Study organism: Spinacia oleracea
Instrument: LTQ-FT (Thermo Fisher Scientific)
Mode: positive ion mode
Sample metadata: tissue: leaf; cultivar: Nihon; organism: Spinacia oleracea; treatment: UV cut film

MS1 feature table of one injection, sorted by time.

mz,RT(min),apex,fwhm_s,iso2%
309.998,25.56,8.8e3,18,-
249.206,25.56,8.8e3,29,-
551.353,25.58,1.4e4,44,-
810.868,25.58,1.0e4,10,-
308.001,25.61,1.3e4,42,-
1120.733,25.67,1.3e4,147,-
460.709,25.67,1.1e4,20,-
1133.506,25.70,2.3e4,16,-
921.400,25.70,1.3e4,29,-
1382.072,25.70,1.2e4,13,-
610.213,25.70,8.7e3,145,-
469.354,25.72,1.4e4,44,-
763.283,25.72,1.2e4,6,-
771.403,25.75,1.9e4,9,-
789.801,25.75,1.5e4,9,-
1147.484,25.77,2.6e4,11,-
350.117,25.77,2.4e4,57,-
1013.223,25.77,2.2e4,6,-
691.080,25.77,2.0e4,8,-
507.104,25.77,1.8e4,8,-
1115.391,25.77,1.2e4,6,-
394.905,25.77,1.0e4,11,-
789.764,25.80,1.8e4,10,-
823.376,25.80,1.4e4,11,-
266.233,25.80,1.0e4,18,-
382.030,25.80,9.0e3,21,-
1043.234,25.82,1.5e4,6,-
268.561,25.82,1.3e4,6,-
551.854,25.82,9.9e3,16,-
691.091,25.82,8.7e3,12,-
394.889,25.85,1.5e4,15,-
309.998,25.85,1.4e4,18,-
614.277,25.88,2.3e4,15,-
886.237,25.88,9.7e3,9,-
378.030,25.88,9.1e3,25,-
839.338,25.88,9.0e3,10,-
789.774,25.91,2.6e4,13,-
552.843,25.91,2.6e4,13,-
1382.052,25.91,2.4e4,10,-
1105.655,25.91,2.2e4,15,-
921.392,25.91,2.0e4,15,-
502.591,25.91,2.0e4,14,-
502.599,25.91,1.8e4,15,-
394.894,25.91,1.7e4,15,-
460.710,25.91,1.6e4,31,-
425.268,25.91,1.5e4,13,-
381.036,25.91,1.2e4,36,-
368.567,25.91,1.1e4,13,-
1347.038,25.91,1.1e4,7,-
325.212,25.91,8.5e3,17,-
691.068,25.94,3.2e4,15,-
614.285,25.94,2.9e4,10,-
552.859,25.94,2.7e4,9,-
789.789,25.94,2.6e4,15,-
361.093,25.94,2.5e4,7,-
269.064,25.94,2.4e4,10,-
1382.091,25.94,2.0e4,18,-
1090.272,25.94,1.8e4,10,-
460.716,25.94,1.8e4,14,-
179.379,25.94,1.7e4,10,-
394.900,25.94,1.6e4,9,-
179.043,25.94,1.5e4,9,-
425.278,25.94,1.5e4,17,-
179.041,25.94,1.4e4,10,-
368.573,25.94,1.2e4,24,-
536.635,25.94,9.6e3,7,-
1097.711,25.94,8.6e3,10,-
1078.476,25.97,2.8e4,12,-
614.295,25.97,2.4e4,17,-
552.867,25.97,2.4e4,9,-
1105.688,25.97,2.2e4,20,-
425.284,25.97,2.1e4,17,-
921.415,25.97,1.8e4,14,-
502.606,25.97,1.7e4,40,-
394.906,25.97,1.6e4,48,-
460.723,25.97,1.5e4,23,-
368.578,25.97,1.4e4,15,-
425.273,25.97,1.4e4,17,-
327.692,25.97,8.3e3,7,-
691.041,25.99,3.2e4,13,-
394.884,25.99,1.8e4,12,-
460.701,25.99,1.6e4,21,-
368.563,25.99,1.3e4,20,-
266.233,26.05,8.6e3,19,-
309.998,26.05,8.3e3,8,-
693.278,26.08,2.3e4,17,-
236.184,26.10,2.4e4,15,-
394.916,26.10,1.3e4,26,-
502.619,26.10,1.2e4,13,-
425.293,26.10,1.1e4,12,-
368.587,26.10,8.2e3,12,-
789.804,26.13,1.4e4,20,-
595.131,26.16,3.2e4,7,-
809.397,26.16,2.3e4,24,-
616.291,26.19,2.4e4,7,-
308.001,26.19,9.8e3,14,-
309.998,26.25,1.1e4,18,-
783.163,26.25,8.8e3,7,-
249.206,26.25,8.6e3,28,-
350.117,26.28,2.5e4,22,-
